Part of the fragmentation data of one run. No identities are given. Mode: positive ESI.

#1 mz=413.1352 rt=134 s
- top (over 60%): 162.019, 136.038
- high (25 to 60%): 281.087
- mid (5 to 25%): 163.022, 137.040
- low (up to 5%): 282.088, 268.091, 155.095, 126.066, 120.041

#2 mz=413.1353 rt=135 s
- top (over 60%): 162.019, 136.038
- high (25 to 60%): 281.086
- mid (5 to 25%): 163.021, 137.041, 126.066
- low (up to 5%): 282.090, 268.188, 155.095, 84.050

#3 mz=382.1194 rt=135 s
- top (over 60%): 131.057, 114.029
- mid (5 to 25%): 327.078, 313.098, 309.066, 299.080, 285.104, 249.071, 113.045, 86.030

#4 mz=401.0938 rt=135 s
- top (over 60%): 136.038
- high (25 to 60%): 401.093, 392.087, 386.088
- mid (5 to 25%): 377.083, 371.081, 362.078, 356.076, 347.071, 341.069

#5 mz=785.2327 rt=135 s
- top (over 60%): 785.232
- mid (5 to 25%): 768.224, 767.226, 763.252, 756.229, 755.224, 725.214
- low (up to 5%): 764.251, 737.209, 487.169

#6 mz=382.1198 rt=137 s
- top (over 60%): 131.057, 114.029
- high (25 to 60%): 86.030
- mid (5 to 25%): 342.058, 327.078, 313.098, 299.080, 285.100, 249.072, 113.045

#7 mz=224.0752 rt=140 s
- top (over 60%): 136.052, 119.023
- high (25 to 60%): 91.025
- mid (5 to 25%): 182.062, 165.033, 147.021, 137.056, 123.020, 112.013, 110.034

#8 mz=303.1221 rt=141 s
- top (over 60%): 195.073
- high (25 to 60%): 285.110
- mid (5 to 25%): 225.086, 224.076, 207.074, 196.076
- low (up to 5%): 303.122, 267.099, 208.079, 206.065

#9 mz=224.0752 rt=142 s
- top (over 60%): 136.052, 119.024
- high (25 to 60%): 179.097, 161.086, 112.014, 91.026
- mid (5 to 25%): 164.048, 149.086, 147.070, 123.019

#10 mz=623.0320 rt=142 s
- top (over 60%): 623.031, 540.003
- high (25 to 60%): 477.985
- mid (5 to 25%): 558.015, 475.987, 455.982, 415.967, 413.971, 393.963, 331.942

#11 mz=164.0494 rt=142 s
- top (over 60%): 164.049
- high (25 to 60%): 146.037, 121.026, 120.019, 95.008
- mid (5 to 25%): 149.024, 136.052, 134.034, 108.018, 91.025

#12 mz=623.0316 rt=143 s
- top (over 60%): 623.031, 540.004
- high (25 to 60%): 477.984
- mid (5 to 25%): 558.015, 541.005, 475.989, 455.983, 415.966, 413.970, 393.963

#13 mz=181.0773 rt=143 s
- top (over 60%): 135.067
- high (25 to 60%): 181.077, 136.075, 122.058
- mid (5 to 25%): 163.064, 137.083, 121.051, 108.043
- low (up to 5%): 107.033, 94.038

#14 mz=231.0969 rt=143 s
- top (over 60%): 103.027
- high (25 to 60%): 231.097, 131.024, 107.022, 83.031, 79.024
- mid (5 to 25%): 110.044, 105.018, 84.049, 70.033

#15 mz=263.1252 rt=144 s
- top (over 60%): 120.055
- high (25 to 60%): 116.044
- mid (5 to 25%): 158.038, 130.040, 121.057, 103.027, 84.050, 70.033
- low (up to 5%): 175.065, 157.053

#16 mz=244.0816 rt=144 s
- top (over 60%): 103.027
- high (25 to 60%): 107.022, 96.016
- mid (5 to 25%): 244.081, 131.024, 105.043, 104.030, 86.067, 84.050, 79.023

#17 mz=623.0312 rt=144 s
- top (over 60%): 623.031, 540.003
- high (25 to 60%): 558.016, 477.985
- mid (5 to 25%): 475.989, 455.984, 415.968, 413.969, 393.964, 331.945

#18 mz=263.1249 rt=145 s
- top (over 60%): 120.055
- high (25 to 60%): 116.044
- mid (5 to 25%): 178.041, 160.031, 130.040, 121.058, 103.027
- low (up to 5%): 110.044, 91.025, 70.033

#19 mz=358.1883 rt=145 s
- top (over 60%): 226.102, 180.093, 169.150, 98.068
- high (25 to 60%): 201.104, 197.147, 183.093, 86.067, 84.051
- mid (5 to 25%): 128.082

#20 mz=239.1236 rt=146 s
- top (over 60%): 175.102
- high (25 to 60%): 221.111, 147.069, 107.033
- mid (5 to 25%): 221.075, 193.078, 176.107, 134.072, 133.051, 119.035

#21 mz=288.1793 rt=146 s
- top (over 60%): 129.077
- high (25 to 60%): 72.049
- mid (5 to 25%): 215.085, 197.147, 170.077, 130.081, 128.082, 128.046, 86.066, 84.051

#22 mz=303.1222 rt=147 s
- top (over 60%): 195.073
- high (25 to 60%): 285.110
- mid (5 to 25%): 303.123, 207.074, 196.076, 112.049
- low (up to 5%): 286.111, 225.088, 208.078, 162.070

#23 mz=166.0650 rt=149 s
- top (over 60%): 120.055, 103.027
- mid (5 to 25%): 140.025, 121.058, 105.016, 93.041, 91.026, 84.932, 79.024, 77.008

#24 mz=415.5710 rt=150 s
- top (over 60%): 413.196, 374.123, 166.065, 120.056
- high (25 to 60%): 400.104, 188.051, 187.052, 129.077, 126.067, 84.051

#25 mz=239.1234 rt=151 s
- top (over 60%): 175.103
- high (25 to 60%): 221.112, 133.052, 119.034
- mid (5 to 25%): 176.108, 148.087, 147.069, 107.031, 106.037, 84.051

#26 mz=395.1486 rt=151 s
- top (over 60%): 173.087, 159.070, 147.069
- high (25 to 60%): 335.114, 291.121, 263.125, 175.067, 126.066
- mid (5 to 25%): 189.084, 84.051

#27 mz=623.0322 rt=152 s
- top (over 60%): 623.031, 540.003
- high (25 to 60%): 558.013, 477.985
- mid (5 to 25%): 475.987, 455.983, 415.965, 393.963, 331.943, 213.105

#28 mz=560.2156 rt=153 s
- top (over 60%): 516.224
- high (25 to 60%): 517.226
- mid (5 to 25%): 518.225, 439.138, 347.095, 329.084, 319.100, 314.112, 313.108, 285.111

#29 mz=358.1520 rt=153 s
- top (over 60%): 226.102, 180.093
- mid (5 to 25%): 208.090, 181.096, 170.040, 159.070, 138.042, 124.025, 112.023, 86.066

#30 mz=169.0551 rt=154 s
- top (over 60%): 169.055
- mid (5 to 25%): 142.042, 115.028
- low (up to 5%): 167.040, 143.044, 141.033, 140.026, 116.030

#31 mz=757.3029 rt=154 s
- top (over 60%): 420.167, 246.094, 208.043
- high (25 to 60%): 550.247, 402.155, 364.107, 333.131, 277.068, 244.079, 131.058

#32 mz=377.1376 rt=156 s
- top (over 60%): 243.072
- high (25 to 60%): 377.137
- mid (5 to 25%): 244.075, 216.060, 200.064, 198.048, 172.067
- low (up to 5%): 359.126, 217.062, 173.070

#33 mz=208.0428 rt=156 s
- top (over 60%): 134.036, 107.022
- high (25 to 60%): 162.034, 121.003
- mid (5 to 25%): 208.043, 163.101, 135.038, 120.019
- low (up to 5%): 149.084, 108.026

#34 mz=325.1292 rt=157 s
- top (over 60%): 191.061, 120.055
- high (25 to 60%): 215.122, 84.051
- mid (5 to 25%): 307.118, 207.168, 175.064, 147.069, 130.040, 70.032

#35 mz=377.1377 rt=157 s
- top (over 60%): 243.072
- high (25 to 60%): 377.137
- mid (5 to 25%): 244.075, 216.060, 200.064, 198.048, 172.066
- low (up to 5%): 359.126, 173.070, 120.056

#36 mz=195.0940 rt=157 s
- top (over 60%): 149.085
- high (25 to 60%): 123.066
- mid (5 to 25%): 150.088, 136.075, 135.067, 122.058, 121.051, 107.032
- low (up to 5%): 195.096, 139.062

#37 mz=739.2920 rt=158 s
- top (over 60%): 739.291, 609.214, 364.104
- high (25 to 60%): 610.217, 591.204, 451.142, 433.130, 346.094, 277.069, 249.072

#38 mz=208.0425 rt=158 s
- top (over 60%): 134.037, 107.021
- high (25 to 60%): 208.043, 162.034, 121.003
- mid (5 to 25%): 188.052, 154.051, 149.084, 138.103, 116.024

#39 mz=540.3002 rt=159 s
- top (over 60%): 215.122
- mid (5 to 25%): 326.160, 280.152, 227.086, 216.125, 209.074, 199.089, 181.077, 169.112, 70.033

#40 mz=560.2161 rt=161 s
- top (over 60%): 516.224
- high (25 to 60%): 517.226
- mid (5 to 25%): 518.227, 439.139, 347.096, 329.086, 319.101, 314.114, 313.108, 285.110

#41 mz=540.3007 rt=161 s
- top (over 60%): 215.121
- high (25 to 60%): 213.106, 199.088, 70.033
- mid (5 to 25%): 538.257, 229.139, 209.074, 197.111, 169.113, 84.052

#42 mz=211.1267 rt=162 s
- top (over 60%): 167.039
- high (25 to 60%): 185.052
- mid (5 to 25%): 211.127, 154.052, 140.026, 138.104, 110.044, 70.033
- low (up to 5%): 168.043, 114.065

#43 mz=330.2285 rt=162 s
- top (over 60%): 171.129, 72.049
- mid (5 to 25%): 285.085, 231.155, 225.085, 199.125, 172.129, 171.070, 130.040, 86.067

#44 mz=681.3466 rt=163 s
- top (over 60%): 229.139
- high (25 to 60%): 227.086, 209.074, 199.090
- mid (5 to 25%): 681.348, 552.301, 453.192, 324.143, 306.134, 230.141

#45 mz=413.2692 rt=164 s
- top (over 60%): 126.066
- high (25 to 60%): 268.189, 169.149, 155.095, 84.051
- mid (5 to 25%): 189.104, 158.096, 138.068, 98.068, 86.066

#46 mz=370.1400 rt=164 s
- top (over 60%): 249.072, 183.166, 131.058
- high (25 to 60%): 364.104, 346.094, 277.068, 259.057, 211.163, 114.029, 98.068

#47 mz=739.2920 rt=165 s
- top (over 60%): 739.291, 609.214, 364.106
- high (25 to 60%): 610.217, 591.203, 451.141, 433.130, 346.094, 277.069, 249.072

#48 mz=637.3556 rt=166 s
- top (over 60%): 227.086, 215.122
- high (25 to 60%): 637.355, 423.217, 324.145, 169.113
- mid (5 to 25%): 411.255, 395.222, 199.090, 197.110

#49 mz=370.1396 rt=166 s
- top (over 60%): 249.072, 131.057, 114.028
- high (25 to 60%): 364.105, 346.094, 277.068, 259.057, 86.030
- mid (5 to 25%): 162.036, 121.003

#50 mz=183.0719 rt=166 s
- top (over 60%): 183.072
- mid (5 to 25%): 168.048, 142.042, 115.028
- low (up to 5%): 181.057, 167.042, 166.045, 156.058, 135.066, 121.050

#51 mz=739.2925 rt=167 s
- top (over 60%): 739.292, 609.215, 364.106
- high (25 to 60%): 610.218, 591.204, 451.142, 433.130, 346.095, 277.069, 249.072

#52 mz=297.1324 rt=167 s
- top (over 60%): 134.072
- high (25 to 60%): 192.083
- mid (5 to 25%): 239.122, 197.111, 174.071, 146.073, 137.083, 135.076, 130.061, 84.051

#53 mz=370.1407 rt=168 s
- top (over 60%): 249.072
- high (25 to 60%): 346.093, 277.069, 213.107, 162.033, 131.057, 114.029
- mid (5 to 25%): 364.105, 259.056, 86.031

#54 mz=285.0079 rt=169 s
- top (over 60%): 155.989, 108.017, 92.021
- mid (5 to 25%): 156.993, 129.992, 110.033, 109.021
- low (up to 5%): 157.986, 93.024, 65.006

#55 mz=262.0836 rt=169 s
- top (over 60%): 262.084
- high (25 to 60%): 217.059
- mid (5 to 25%): 235.070, 219.075, 218.064
- low (up to 5%): 249.072, 244.070, 220.079, 162.033, 134.035

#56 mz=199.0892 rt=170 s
- top (over 60%): 111.028
- high (25 to 60%): 153.080, 97.012, 85.010
- mid (5 to 25%): 83.030, 69.012
- low (up to 5%): 112.031, 105.043, 91.025, 69.037

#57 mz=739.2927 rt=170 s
- top (over 60%): 739.292, 609.215, 364.106
- high (25 to 60%): 610.218, 591.204, 451.141, 433.130, 346.094, 277.069, 249.073

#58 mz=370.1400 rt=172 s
- top (over 60%): 249.072, 114.029
- high (25 to 60%): 346.093, 277.069, 131.057, 86.031
- mid (5 to 25%): 364.104, 259.057, 162.034, 112.049

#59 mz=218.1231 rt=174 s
- top (over 60%): 150.055
- high (25 to 60%): 162.056
- mid (5 to 25%): 151.057, 133.027
- low (up to 5%): 163.059, 135.042, 134.029, 123.041, 108.029, 106.013

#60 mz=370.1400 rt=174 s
- top (over 60%): 249.072
- high (25 to 60%): 346.095, 277.070, 131.057, 114.029, 86.030
- mid (5 to 25%): 364.105, 259.058, 250.075, 162.034

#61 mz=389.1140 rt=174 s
- top (over 60%): 329.102
- high (25 to 60%): 389.115, 314.094, 255.097, 114.064
- mid (5 to 25%): 320.094, 299.090, 284.080, 251.068, 114.029

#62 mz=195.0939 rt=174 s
- top (over 60%): 149.085, 136.075, 135.067
- high (25 to 60%): 195.095, 150.092, 134.060, 121.050
- mid (5 to 25%): 182.065, 122.056, 91.024

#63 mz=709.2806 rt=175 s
- top (over 60%): 451.141, 433.130, 364.106, 226.102
- high (25 to 60%): 579.204, 452.144, 423.145, 346.094, 277.069, 249.072

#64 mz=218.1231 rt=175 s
- top (over 60%): 150.055
- high (25 to 60%): 162.056
- mid (5 to 25%): 133.027
- low (up to 5%): 163.056, 151.058, 129.045, 123.042, 120.057, 108.027, 106.012

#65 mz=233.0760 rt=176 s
- top (over 60%): 187.066, 177.119
- high (25 to 60%): 144.057
- mid (5 to 25%): 194.145, 159.070, 135.067, 131.049, 130.041, 122.058, 103.026

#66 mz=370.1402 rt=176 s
- top (over 60%): 249.074, 213.105, 185.109
- high (25 to 60%): 346.093, 277.070, 259.057, 152.084, 131.056, 114.028, 86.067

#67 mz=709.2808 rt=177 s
- top (over 60%): 451.141, 433.129, 364.105, 226.102
- high (25 to 60%): 579.202, 452.144, 423.145, 346.094, 277.069, 249.072

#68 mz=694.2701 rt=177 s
- top (over 60%): 451.140, 433.130, 364.106, 226.102
- high (25 to 60%): 423.144, 346.094, 277.070, 249.073
- mid (5 to 25%): 452.143, 434.133

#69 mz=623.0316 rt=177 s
- top (over 60%): 623.031, 540.004
- high (25 to 60%): 558.014, 477.985
- mid (5 to 25%): 475.991, 455.982, 415.966, 413.972, 393.964, 331.944

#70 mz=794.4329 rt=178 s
- top (over 60%): 552.300
- high (25 to 60%): 553.304, 324.145
- mid (5 to 25%): 794.428, 566.282, 554.307, 325.146, 243.119, 229.139, 227.088

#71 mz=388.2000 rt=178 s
- top (over 60%): 146.074, 128.082, 114.065
- high (25 to 60%): 201.104, 192.084, 129.081, 114.028, 86.066, 84.050
- mid (5 to 25%): 188.049

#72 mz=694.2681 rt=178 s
- top (over 60%): 451.141, 433.129, 364.105
- high (25 to 60%): 423.148, 346.094, 277.071, 249.071, 226.102
- mid (5 to 25%): 452.142, 415.120

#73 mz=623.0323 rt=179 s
- top (over 60%): 623.032, 540.004
- mid (5 to 25%): 558.015, 477.985, 475.990, 455.982, 415.966, 413.969, 393.962, 331.944

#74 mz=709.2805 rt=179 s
- top (over 60%): 451.140, 433.130, 364.106, 226.102
- high (25 to 60%): 709.283, 579.203, 415.118, 346.093, 277.069, 249.073

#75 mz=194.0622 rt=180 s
- top (over 60%): 130.040
- high (25 to 60%): 178.036, 148.053
- mid (5 to 25%): 146.059, 145.053, 131.041, 120.055, 120.019, 106.039, 103.027

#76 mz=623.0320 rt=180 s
- top (over 60%): 623.031, 540.003
- high (25 to 60%): 477.986
- mid (5 to 25%): 558.014, 541.008, 475.991, 455.984, 413.971, 393.962, 331.943

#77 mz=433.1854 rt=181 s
- top (over 60%): 254.103
- high (25 to 60%): 255.105
- mid (5 to 25%): 302.137, 212.089, 210.110, 205.079, 198.108, 188.051, 120.054, 70.033

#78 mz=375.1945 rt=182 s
- top (over 60%): 188.051
- high (25 to 60%): 146.037, 143.095, 86.067
- mid (5 to 25%): 263.125, 205.080, 189.055, 159.070, 120.056, 70.033

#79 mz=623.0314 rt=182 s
- top (over 60%): 623.031, 540.003
- high (25 to 60%): 477.986
- mid (5 to 25%): 558.016, 475.991, 455.982, 415.966, 413.968, 393.964, 331.943

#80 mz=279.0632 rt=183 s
- top (over 60%): 279.063, 206.066
- mid (5 to 25%): 235.071, 233.056, 207.072, 205.058
- low (up to 5%): 261.053, 234.060, 208.076, 167.040

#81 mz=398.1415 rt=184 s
- top (over 60%): 266.093, 182.030
- mid (5 to 25%): 267.095, 248.081, 231.055, 183.032
- low (up to 5%): 398.144, 268.092, 249.085, 184.027

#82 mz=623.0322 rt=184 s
- top (over 60%): 623.031, 540.005
- high (25 to 60%): 558.015, 477.987
- mid (5 to 25%): 541.009, 475.990, 455.983, 415.965, 413.971, 393.965

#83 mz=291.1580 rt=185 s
- top (over 60%): 132.056, 86.067
- mid (5 to 25%): 243.071, 178.067, 157.054, 150.069, 136.034, 133.056, 130.041, 120.054

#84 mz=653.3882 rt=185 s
- top (over 60%): 328.212, 197.110, 169.113
- mid (5 to 25%): 653.385, 331.072, 329.216, 243.071, 231.155, 227.088, 199.090

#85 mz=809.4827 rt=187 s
- top (over 60%): 809.482, 484.309, 310.202, 197.110, 169.113
- high (25 to 60%): 617.362, 504.279, 485.312, 476.283, 409.274

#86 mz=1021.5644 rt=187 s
- top (over 60%): 1021.561
- high (25 to 60%): 599.339
- mid (5 to 25%): 831.500, 795.465, 732.434, 600.342, 423.220, 324.149, 310.203, 227.087

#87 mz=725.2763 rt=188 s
- top (over 60%): 725.276, 577.187, 451.140, 433.130, 364.106, 346.095, 277.069, 249.073
- high (25 to 60%): 595.198, 415.120

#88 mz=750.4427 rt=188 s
- top (over 60%): 423.218, 328.213, 227.086
- high (25 to 60%): 750.441, 524.341, 424.220, 324.144, 197.110, 169.112
- mid (5 to 25%): 395.222

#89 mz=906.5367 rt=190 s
- top (over 60%): 906.533
- high (25 to 60%): 484.310, 423.217, 310.202, 227.086, 197.110
- mid (5 to 25%): 680.435, 409.278, 324.146, 169.113

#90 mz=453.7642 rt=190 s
- top (over 60%): 423.220, 227.088, 197.111, 169.112, 86.067
- high (25 to 60%): 324.145, 298.200, 199.091, 129.079, 126.067

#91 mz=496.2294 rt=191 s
- top (over 60%): 288.106
- high (25 to 60%): 226.103, 132.078, 129.078, 86.067
- mid (5 to 25%): 432.169, 416.681, 229.139, 157.075, 134.020

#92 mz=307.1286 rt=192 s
- top (over 60%): 166.040
- high (25 to 60%): 261.117, 194.038, 148.028
- mid (5 to 25%): 193.055, 176.025, 167.046, 159.070, 131.025, 103.027

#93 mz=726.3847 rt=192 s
- top (over 60%): 215.122
- high (25 to 60%): 427.212
- mid (5 to 25%): 726.376, 428.216, 364.106, 330.156, 300.160, 272.162, 216.126, 213.071

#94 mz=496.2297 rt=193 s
- top (over 60%): 288.106
- high (25 to 60%): 226.102, 132.078, 129.077, 86.067
- mid (5 to 25%): 215.123, 207.043, 155.059, 134.021, 110.045

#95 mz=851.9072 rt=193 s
- top (over 60%): 730.841, 253.115
- high (25 to 60%): 731.843, 731.341, 340.176, 227.085, 215.122, 199.088, 156.055
- mid (5 to 25%): 455.211

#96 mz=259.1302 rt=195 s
- top (over 60%): 200.089, 130.041
- high (25 to 60%): 242.101, 197.101, 184.091, 182.078, 174.082, 172.093, 156.059, 143.049

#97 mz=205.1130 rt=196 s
- top (over 60%): 159.069, 157.054
- high (25 to 60%): 175.064, 130.041, 103.029
- mid (5 to 25%): 160.071, 158.057, 144.044, 132.057, 118.038

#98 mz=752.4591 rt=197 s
- top (over 60%): 752.459
- high (25 to 60%): 522.289, 427.288, 197.109
- mid (5 to 25%): 621.359, 494.292, 409.202, 296.189, 213.070, 86.068

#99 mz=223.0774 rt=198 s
- top (over 60%): 182.065
- mid (5 to 25%): 183.071, 148.090, 138.032
- low (up to 5%): 181.055, 154.042, 147.067, 137.084, 110.032, 84.052

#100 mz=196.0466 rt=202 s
- top (over 60%): 148.039
- high (25 to 60%): 196.046, 121.025
- mid (5 to 25%): 181.021, 166.053, 163.992, 149.086, 123.042, 122.033
- low (up to 5%): 98.033

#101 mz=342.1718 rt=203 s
- top (over 60%): 215.064, 169.055
- high (25 to 60%): 229.081, 188.053, 168.060, 156.058
- mid (5 to 25%): 216.065, 185.087, 183.072, 146.036

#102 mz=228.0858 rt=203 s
- top (over 60%): 182.077
- high (25 to 60%): 180.060, 167.052, 165.048
- mid (5 to 25%): 228.085, 183.079, 181.068, 168.059, 155.063, 115.028

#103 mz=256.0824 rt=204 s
- top (over 60%): 182.077
- high (25 to 60%): 210.074, 180.061, 165.049
- mid (5 to 25%): 228.086, 183.080, 181.068, 167.052, 155.063, 115.029

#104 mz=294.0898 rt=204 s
- top (over 60%): 248.082
- high (25 to 60%): 276.078, 196.046
- mid (5 to 25%): 249.085, 231.054, 195.038, 194.031, 179.018, 149.047, 148.039

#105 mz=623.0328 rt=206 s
- top (over 60%): 623.032, 540.004
- high (25 to 60%): 558.015, 477.986
- mid (5 to 25%): 541.009, 475.991, 455.982, 415.967, 413.970, 393.964

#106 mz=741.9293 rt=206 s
- top (over 60%): 213.107
- mid (5 to 25%): 739.294, 718.418, 609.216, 603.386, 506.295, 504.312, 411.216, 407.257, 214.110

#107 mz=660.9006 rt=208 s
- top (over 60%): 213.106
- mid (5 to 25%): 603.386, 506.294, 504.316, 407.260, 308.185, 214.110, 197.109, 116.045
- low (up to 5%): 505.320

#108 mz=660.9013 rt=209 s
- top (over 60%): 213.106
- mid (5 to 25%): 603.388, 506.294, 504.315, 407.261, 308.186, 214.109, 197.109, 169.113
- low (up to 5%): 70.033

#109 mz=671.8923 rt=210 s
- top (over 60%): 213.106
- high (25 to 60%): 622.854, 622.355
- mid (5 to 25%): 671.891, 603.381, 308.183, 294.168, 214.110, 197.110, 169.113

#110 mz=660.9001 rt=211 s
- top (over 60%): 213.106
- mid (5 to 25%): 603.389, 506.293, 504.314, 308.185, 294.168, 214.109, 169.114, 116.045, 70.032

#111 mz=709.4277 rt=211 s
- top (over 60%): 213.106
- high (25 to 60%): 707.193
- mid (5 to 25%): 700.442, 602.866, 506.296, 504.317, 411.215, 308.189, 214.111, 116.044

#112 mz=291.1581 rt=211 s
- top (over 60%): 178.066, 132.057
- mid (5 to 25%): 248.082, 179.069, 133.056, 130.039, 117.031, 105.043, 86.066
- low (up to 5%): 91.026

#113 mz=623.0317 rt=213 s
- top (over 60%): 623.032, 540.003
- high (25 to 60%): 558.014, 477.985
- mid (5 to 25%): 541.007, 475.990, 455.982, 415.967, 413.969, 393.963

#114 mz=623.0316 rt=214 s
- top (over 60%): 623.031, 540.005
- high (25 to 60%): 558.015, 477.985
- mid (5 to 25%): 475.990, 455.985, 415.964, 413.972, 393.964, 331.943

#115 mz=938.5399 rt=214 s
- top (over 60%): 938.540, 639.373
- high (25 to 60%): 640.372, 508.274, 427.286, 409.202
- mid (5 to 25%): 310.127, 300.158, 296.186, 197.110

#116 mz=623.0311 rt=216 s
- top (over 60%): 623.031, 540.003
- high (25 to 60%): 558.015, 477.985
- mid (5 to 25%): 475.990, 455.984, 415.965, 413.970, 393.963, 331.942

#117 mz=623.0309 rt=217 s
- top (over 60%): 623.031, 540.003
- high (25 to 60%): 558.016, 477.984
- mid (5 to 25%): 475.991, 455.983, 415.966, 413.969, 393.962, 331.945

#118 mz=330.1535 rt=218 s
- top (over 60%): 269.097
- high (25 to 60%): 271.095, 227.102, 210.075
- mid (5 to 25%): 330.152, 272.100, 253.084, 225.086, 212.077, 182.077

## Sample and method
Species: Amycolatopsis sp. AA4
MS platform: impact HD
Preparation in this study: Culture on ISP2 agar 4 days, extracted with 50% MeOH/water, freeze-dried and resuspended; UltiMate 3000 UPLC, Kinetex 1.7 um C18 column, Bruker Maxis Impact Q-TOF, ESI positive.
Sample: method: C18 reversed phase, positive ESI, Q-TOF (impact HD); strain: AA4; genome: CP024894; extract: 50% methanol in water; time: 4 days; medium: ISP2 agar
Title: Amycolatopsis sp AA4 - small dataset
Tags: Amycolatopsis, Actinobacteria
